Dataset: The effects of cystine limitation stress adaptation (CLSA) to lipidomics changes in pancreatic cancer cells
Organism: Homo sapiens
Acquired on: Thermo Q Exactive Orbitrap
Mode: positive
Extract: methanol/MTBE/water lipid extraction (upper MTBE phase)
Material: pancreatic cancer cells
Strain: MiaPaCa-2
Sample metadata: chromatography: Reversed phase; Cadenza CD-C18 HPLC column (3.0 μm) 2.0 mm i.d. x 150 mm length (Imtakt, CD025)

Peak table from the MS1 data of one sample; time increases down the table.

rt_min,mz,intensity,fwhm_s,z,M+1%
24.53,948.7332,5.1e5,22,-,-
24.53,784.6230,4.7e5,25,-,-
24.53,271.1540,4.0e5,55,-,-
24.53,264.1805,3.8e5,35,-,-
24.53,550.3229,3.6e5,58,-,-
24.59,462.3063,3.0e6,218,-,-
24.59,432.2958,1.9e6,216,-,-
24.59,836.6526,1.5e6,22,1,56
24.59,464.3225,1.1e6,69,1,30
24.59,624.5928,6.1e5,18,-,-
24.59,195.1857,5.3e5,65,-,-
24.59,330.2640,5.0e5,90,-,-
24.59,370.2589,3.8e5,75,-,-
24.59,594.3853,3.5e5,17,-,-
24.59,708.6863,3.5e5,15,-,-
24.59,344.2797,3.4e5,65,-,-
24.59,404.2282,3.3e5,65,-,-
24.64,828.6807,2.4e6,13,-,-
24.64,774.6371,2.3e6,13,1,52
24.64,374.2538,1.9e6,116,1,26
24.64,446.3114,1.9e6,113,1,28
24.64,304.2119,1.0e6,114,-,-
24.64,750.6987,7.5e5,10,-,-
24.64,474.3065,6.7e5,119,-,-
24.64,534.3279,5.2e5,111,-,-
24.64,446.2753,5.0e5,63,-,-
24.64,502.3381,4.9e5,22,-,-
24.64,143.1543,4.7e5,23,-,-
24.64,532.3487,4.5e5,19,-,-
24.64,276.1444,4.2e5,75,-,-
24.64,196.2061,3.9e5,45,-,-
24.64,552.3384,3.9e5,35,-,-
24.64,377.2716,3.7e5,32,-,-
24.64,249.2538,3.5e5,25,-,-
24.64,466.3015,3.4e5,40,-,-
24.70,670.6346,4.9e6,13,1,55
24.70,822.6737,3.9e6,13,1,54
24.70,418.2800,3.4e6,215,-,-
24.70,406.2801,3.3e6,114,-,-
24.70,619.5274,2.5e6,13,1,39
24.70,362.2536,2.3e6,135,-,-
24.70,448.2907,2.3e6,114,-,-
24.70,946.7259,1.8e6,13,1,49
24.70,313.2727,1.1e6,13,-,-
24.70,356.2432,7.5e5,75,-,-
24.70,476.2859,6.6e5,98,-,-
24.70,448.3274,5.6e5,20,-,-
24.70,356.2797,5.1e5,17,-,-
24.70,394.2804,3.8e5,40,-,-
24.70,226.2279,3.7e5,32,-,-
24.76,920.7106,5.2e6,17,1,55
24.76,960.7350,5.1e6,13,1,63
24.76,789.6846,3.7e6,17,1,59
24.76,824.6992,3.6e6,13,1,58
24.76,390.2850,1.8e6,168,-,-
24.76,388.2694,1.8e6,114,1,25
24.76,346.2588,1.4e6,122,-,-
24.76,786.6370,1.3e6,17,1,36
24.76,330.2275,1.2e6,117,-,-
24.76,288.2170,1.2e6,123,-,-
24.76,436.2908,1.0e6,74,-,-
24.76,579.5310,9.9e5,10,-,-
24.76,520.3486,9.7e5,119,-,-
24.76,536.3435,9.4e5,71,1,39
24.76,460.2908,8.1e5,57,-,-
24.76,360.2746,7.1e5,71,-,-
24.76,522.3281,6.6e5,35,-,-
24.76,196.1697,5.5e5,23,-,-
24.76,276.1807,5.1e5,54,-,-
24.76,185.2014,4.9e5,17,-,-
24.76,636.6289,4.6e5,13,-,-
24.76,276.2170,4.5e5,65,-,-
24.76,393.2678,4.4e5,17,-,-
24.76,235.2382,4.1e5,32,-,-
24.76,377.2369,3.9e5,98,-,-
24.76,465.3772,3.8e5,110,-,-
24.76,477.3256,3.5e5,28,-,-
24.81,350.2536,1.4e6,116,-,-
24.81,416.3009,6.6e5,97,-,-
24.81,405.2680,6.2e5,29,-,-
24.81,444.2959,4.8e5,115,-,-
24.81,170.1904,4.5e5,32,-,-
24.81,379.2521,4.2e5,44,-,-
24.81,190.1075,4.2e5,25,-,-
24.81,342.2641,4.0e5,60,-,-
24.81,334.2588,3.8e5,23,-,-
24.81,300.2169,3.6e5,68,-,-
24.81,436.3425,3.5e5,62,-,-
24.81,833.7161,3.5e5,13,-,-
24.81,286.2014,3.3e5,20,-,-
24.87,1162.8186,2.1e6,13,1,77
24.87,1179.8459,1.5e6,13,-,-
24.87,758.6057,1.3e6,20,1,47
24.87,760.7178,1.3e6,10,-,-
24.87,746.6075,1.1e6,27,1,36
24.87,788.6162,9.9e5,13,1,55
24.87,332.1704,3.8e5,75,-,-
24.87,320.2433,3.6e5,46,-,-
24.87,732.5540,3.4e5,39,-,-
24.92,676.6238,2.7e6,13,1,59
24.92,876.6476,2.1e6,13,-,-
24.92,880.7152,1.2e6,17,1,76
24.92,700.6245,8.9e5,14,-,-
24.92,810.6353,8.8e5,13,-,-
24.92,650.6093,8.8e5,16,-,-
24.98,1296.2508,4.3e6,10,1,86
24.98,830.7086,2.4e6,10,1,64
24.98,706.6824,1.7e6,17,-,-
24.98,374.2903,7.8e5,107,-,-
24.98,786.6816,7.2e5,14,-,-
24.98,246.1337,6.9e5,24,-,-
25.02,670.6109,4.7e6,14,1,49
25.02,1318.2329,1.6e6,10,-,-
25.02,376.2694,1.6e6,168,-,-
25.02,242.2843,6.1e5,40,-,-
25.02,391.2521,5.4e5,27,-,-
25.05,760.6211,5.1e6,20,1,49
25.05,896.7102,4.9e6,24,1,54
25.05,674.6450,4.3e6,17,1,43
25.05,420.2959,1.4e6,40,1,28
25.05,476.3221,1.3e6,114,-,-
25.05,894.6937,1.2e6,10,-,-
25.05,693.6874,1.1e6,10,-,-
25.05,492.4050,7.6e5,72,-,-
25.05,612.5931,7.4e5,10,-,-
25.05,342.2276,6.0e5,54,-,-
25.05,518.3331,5.7e5,40,-,-
25.05,905.6818,5.6e5,10,-,-
25.05,434.3116,5.4e5,54,-,-
25.05,478.3377,4.9e5,49,-,-
25.05,434.2388,4.3e5,14,-,-
25.05,521.3517,4.2e5,30,-,-
25.05,345.2468,4.0e5,34,-,-
25.10,878.6629,1.8e6,14,1,64
25.10,775.7653,1.2e6,17,1,69
25.10,1195.8632,8.4e5,12,-,-
25.10,732.5901,8.1e5,11,-,-
25.10,449.2942,5.9e5,34,-,-
25.10,504.3537,5.8e5,46,-,-
25.10,478.3894,5.4e5,72,-,-
25.10,448.3272,5.1e5,50,-,-
25.10,504.3171,5.0e5,34,-,-
25.10,378.3004,4.4e5,75,-,-
25.10,300.2169,3.3e5,48,-,-
25.15,492.3171,1.4e6,110,-,-
25.15,372.2746,7.8e5,114,-,-
25.15,404.3009,7.8e5,47,-,-
25.15,820.6638,7.7e5,13,-,-
25.15,550.3590,5.3e5,29,-,-
25.15,408.2961,5.3e5,20,-,-
25.15,534.3643,4.8e5,47,-,-
25.15,654.6402,4.7e5,12,-,-
25.15,393.2678,4.2e5,19,-,-
25.15,394.2439,4.2e5,13,-,-
25.15,347.2624,3.6e5,82,-,-
25.15,328.2120,3.3e5,53,-,-
25.15,152.1071,3.3e5,68,-,-
25.21,816.6818,1.9e6,20,1,49
25.21,676.6240,1.7e6,13,-,-
25.21,383.3309,9.3e5,20,-,-
25.21,712.6817,7.1e5,23,-,-
25.21,274.2013,7.0e5,37,-,-
25.21,654.6037,6.2e5,17,-,-
25.21,492.2808,5.2e5,105,-,-
25.21,314.2327,4.5e5,53,-,-
25.21,433.2996,4.3e5,22,-,-
25.21,366.2488,4.1e5,26,-,-
25.21,350.2174,4.0e5,69,-,-
25.21,384.2747,3.9e5,57,-,-
25.21,361.2417,3.8e5,90,-,-
25.21,510.3279,3.5e5,27,-,-
25.21,376.1968,3.3e5,26,-,-
25.21,538.3592,3.3e5,16,-,-
25.21,578.3905,3.2e5,55,-,-
25.26,1158.7858,2.0e6,13,1,83
25.26,628.5874,1.4e6,17,-,-
25.26,629.5911,1.0e6,10,-,-
25.26,854.7004,1.0e6,13,-,-
25.26,906.7306,9.3e5,17,-,-
25.26,164.1435,4.1e5,76,-,-
25.32,650.6355,1.5e6,10,-,-
25.32,680.6662,1.3e6,17,-,-
25.32,906.7748,9.8e5,32,-,-
25.32,460.3271,6.9e5,28,-,-
25.32,421.2630,4.8e5,82,-,-
25.32,786.6014,4.3e5,57,-,-
25.37,709.7183,4.8e6,13,1,52
25.37,695.7027,3.8e6,17,1,49
25.37,854.6627,3.3e6,17,1,64
25.37,850.7130,3.1e6,17,1,54
25.37,934.8066,3.0e6,17,1,71
25.37,604.6017,2.8e6,10,1,43
25.37,644.5955,2.3e6,13,-,-
25.37,892.7602,1.5e6,13,1,59
25.37,920.7903,1.4e6,13,1,60
25.37,818.6622,1.1e6,17,1,56
25.37,907.7783,9.4e5,13,-,-
25.37,302.2327,8.4e5,83,-,-
25.37,734.6059,7.4e5,13,-,-
25.37,292.1756,5.5e5,98,-,-
25.37,192.1748,4.2e5,39,-,-
25.37,576.3743,4.1e5,25,-,-
25.43,908.7906,5.1e6,13,1,56
25.43,852.6478,4.6e6,13,1,53
25.43,866.7445,2.2e6,13,1,71
25.43,894.7742,2.2e6,13,-,-
25.43,922.7257,9.6e5,23,1,69
25.43,450.3066,7.3e5,37,-,-
25.43,548.3437,4.3e5,30,-,-
25.43,466.2652,3.4e5,27,-,-
25.48,824.6973,5.4e6,17,1,46
25.48,996.7323,4.9e6,13,1,50
25.48,1075.8709,4.0e6,13,1,61
25.48,880.7594,1.5e6,17,1,62
25.48,478.3014,1.1e6,111,-,-
25.48,155.1067,4.1e5,80,-,-
25.48,452.2859,4.0e5,29,-,-
25.48,226.2278,3.7e5,23,-,-
25.54,782.7023,4.4e6,12,1,53
25.54,650.6447,3.6e6,12,-,-
25.54,698.6083,3.6e6,12,1,42
25.54,798.6814,2.3e6,10,-,-
25.54,768.6864,2.0e6,16,-,-
25.54,882.7754,1.9e6,10,-,-
25.54,876.7277,1.7e6,12,-,-
25.54,880.7160,1.2e6,16,1,42
25.54,960.8221,1.1e6,16,-,-
25.54,748.6232,7.3e5,22,1,48
25.54,218.1388,6.5e5,50,-,-
25.54,171.1016,5.0e5,60,-,-
25.54,761.5892,4.8e5,38,-,-
25.59,884.7095,4.0e6,16,1,58
25.63,790.6693,1.3e6,16,1,24
25.63,838.7504,1.1e6,19,-,-
25.69,728.6552,5.2e6,12,1,47
25.69,644.5613,3.9e6,12,-,-
25.69,858.6932,2.5e6,12,1,57
25.69,906.7307,1.5e6,12,1,56
25.69,700.6234,1.2e6,12,-,-
25.74,694.6350,1.7e6,21,-,-
25.74,829.6501,1.5e6,10,-,-
25.74,721.7189,1.1e6,16,-,-
25.74,369.3516,9.5e5,13,-,-
25.80,626.6085,2.8e6,19,1,59
25.80,794.6838,1.9e6,12,-,-
25.80,710.7020,1.5e6,12,-,-
25.80,407.2836,7.1e5,38,-,-
25.80,478.3896,7.1e5,40,-,-
25.80,379.2159,6.8e5,26,-,-
25.80,199.1887,6.7e5,120,-,-
25.80,199.1806,5.8e5,41,-,-
25.80,244.2272,5.7e5,41,-,-
25.80,435.2786,4.3e5,38,-,-
25.85,624.6291,5.2e6,12,-,-
25.85,773.6533,2.6e6,12,-,-
25.85,668.6548,1.7e6,16,1,55
25.85,346.2225,1.3e6,49,-,-
25.85,828.6841,1.3e6,19,1,47
25.85,288.1807,8.1e5,49,-,-
25.85,216.1959,7.7e5,32,-,-
25.85,752.7141,6.9e5,16,-,-
25.85,464.2860,6.8e5,32,-,-
25.85,720.6500,6.7e5,19,-,-
25.85,251.1853,6.6e5,75,-,-
25.85,202.1803,5.7e5,29,-,-
25.85,508.3123,5.7e5,29,-,-
25.85,372.2382,5.7e5,41,-,-
25.85,241.2638,4.9e5,40,-,-
25.85,493.4088,4.6e5,42,-,-
25.89,842.6633,2.3e6,12,-,-
25.89,668.6193,2.3e6,16,1,40
25.89,392.2281,1.3e6,26,-,-
25.89,880.7160,1.2e6,19,1,61
25.89,436.2541,1.1e6,19,-,-
25.89,652.6245,9.1e5,19,1,45
25.89,322.2226,8.9e5,40,-,-
25.89,390.2125,6.6e5,22,-,-
25.89,266.1599,6.0e5,75,-,-
25.89,406.2438,6.0e5,40,-,-
25.89,300.1807,5.4e5,25,-,-
25.89,323.1895,3.4e5,26,-,-
25.89,380.2645,3.2e5,32,-,-
25.95,341.3035,4.7e6,12,1,24
25.95,647.5586,4.1e6,12,1,47
25.95,376.2330,2.5e6,46,-,-
25.95,167.1543,2.2e6,102,-,-
25.95,367.3360,2.0e6,19,1,35
25.95,766.7069,1.5e6,12,1,68
25.95,332.2067,1.2e6,35,-,-
25.95,478.3015,1.2e6,51,-,-
25.95,334.2224,1.1e6,46,-,-
25.95,217.1072,1.1e6,49,-,-
25.95,330.2275,1.1e6,49,-,-
25.95,882.7293,1.0e6,12,1,51
25.95,216.1596,8.3e5,16,-,-
25.95,227.2483,8.2e5,88,-,-
25.95,170.1904,8.0e5,16,-,-
25.95,308.2068,7.8e5,19,-,-
25.95,199.2170,7.8e5,22,-,-
25.95,226.2278,7.4e5,25,-,-
25.95,752.6888,7.3e5,19,-,-
25.95,314.1963,6.4e5,22,-,-
25.95,364.1963,6.2e5,29,-,-
25.95,504.3171,5.6e5,37,-,-
25.95,502.3377,3.4e5,37,-,-
26.00,723.7338,2.4e6,10,-,-
26.00,709.7182,1.8e6,10,-,-
26.00,740.6918,1.4e6,20,-,-
26.00,838.7120,1.4e6,16,-,-
26.00,450.2701,8.4e5,26,-,-
26.00,405.2680,6.5e5,40,-,-
26.00,408.2594,5.7e5,34,-,-
26.00,433.2993,5.4e5,22,-,-
26.00,141.0910,3.5e5,107,-,-
26.06,988.7660,5.2e6,19,1,58
26.06,948.7415,1.6e6,25,1,63
26.06,814.6683,1.2e6,20,-,-
26.06,721.7551,1.1e6,19,-,-
26.06,922.8044,9.4e5,22,-,-
26.06,302.1963,6.7e5,35,-,-
26.06,366.2487,4.7e5,37,-,-
26.06,518.3331,4.6e5,86,-,-
26.06,235.2381,4.6e5,32,-,-
26.06,462.2704,4.3e5,19,-,-
26.06,344.2070,3.7e5,41,-,-
26.06,906.8124,3.7e5,16,-,-
26.06,264.1808,3.2e5,19,-,-
26.11,634.6499,2.0e6,13,-,-
26.11,735.7699,1.6e6,16,1,54
26.11,838.7502,7.9e5,17,-,-
26.11,290.1963,7.2e5,66,-,-
26.11,920.8277,4.1e5,16,-,-
26.11,974.8738,3.7e5,18,-,-
26.17,816.6476,2.7e6,13,1,54
26.17,666.6397,1.5e6,9,-,-
26.17,492.4050,9.0e5,44,-,-
26.17,419.3158,7.7e5,74,-,-
26.17,865.7683,5.9e5,28,-,-
26.17,158.1540,5.1e5,37,-,-
26.17,370.2590,4.8e5,21,-,-
26.17,436.3424,4.3e5,34,-,-
26.17,414.2851,3.8e5,18,-,-
26.17,422.3265,3.7e5,154,-,-
26.22,364.2693,6.5e5,37,-,-
26.22,490.3382,5.5e5,34,-,-
26.22,223.0965,4.9e5,15,-,-
26.22,391.2523,4.3e5,37,-,-
26.27,763.7653,4.2e6,8,-,-
26.27,922.7257,4.0e6,12,1,53
26.27,735.7358,3.9e6,8,-,-
26.27,924.7407,2.7e6,15,1,49
26.27,788.6515,1.8e6,15,1,46
26.27,896.8274,6.1e5,8,-,-
26.27,894.6923,5.2e5,11,-,-
26.27,286.2377,4.4e5,8,-,-
26.27,946.8429,4.3e5,15,-,-
26.31,700.6244,1.9e6,19,-,-
26.31,701.6273,1.4e6,13,-,-
26.31,188.1282,7.2e5,44,-,-
26.31,446.2752,4.6e5,34,-,-
26.31,532.3486,4.2e5,44,-,-
26.31,480.3169,4.0e5,37,-,-
26.31,258.2064,3.4e5,11,-,-
26.36,170.1540,4.3e6,341,1,13
26.36,1164.8355,2.8e6,11,-,-
26.36,784.7178,1.5e6,13,1,38
26.36,638.6450,1.4e6,8,-,-
26.36,992.8838,1.2e6,16,1,57
26.36,195.1857,6.6e5,99,-,-
26.36,365.3204,5.0e5,25,-,-
26.36,452.2859,3.7e5,46,-,-
26.36,300.2171,3.4e5,51,-,-
26.36,1019.9038,3.3e5,17,-,-
26.41,665.5870,4.7e6,12,1,47
26.41,920.7914,4.3e6,17,1,59
26.41,934.8058,3.8e6,14,1,59
26.41,948.8217,3.5e6,12,1,66
26.41,844.7152,3.0e6,12,-,-
26.41,919.7696,6.9e5,14,-,-
26.41,188.2284,5.2e5,69,-,-
26.41,146.1540,5.2e5,17,-,-
26.45,846.6941,5.3e6,14,1,43
26.45,363.2528,2.6e6,467,-,-
26.45,882.7322,1.9e6,16,1,35
26.45,864.7655,1.1e6,36,-,-
26.45,881.6816,9.7e5,14,-,-
26.45,934.8441,9.5e5,36,-,-
26.50,672.6268,4.2e6,11,-,-
26.50,708.6976,1.4e6,11,-,-
26.50,171.1493,1.1e6,123,-,-
26.50,893.7556,9.1e5,11,-,-
26.50,520.4366,4.7e5,72,-,-
26.54,908.7460,3.5e5,35,-,-
26.59,868.7584,5.2e6,14,1,67
26.59,896.7891,4.8e6,14,-,-
26.59,950.8751,4.3e6,14,1,65
26.59,866.7806,4.2e6,16,1,65
26.59,882.7749,3.8e6,11,1,52
26.59,912.7417,3.2e6,12,1,70
26.59,367.3358,2.3e6,20,-,-
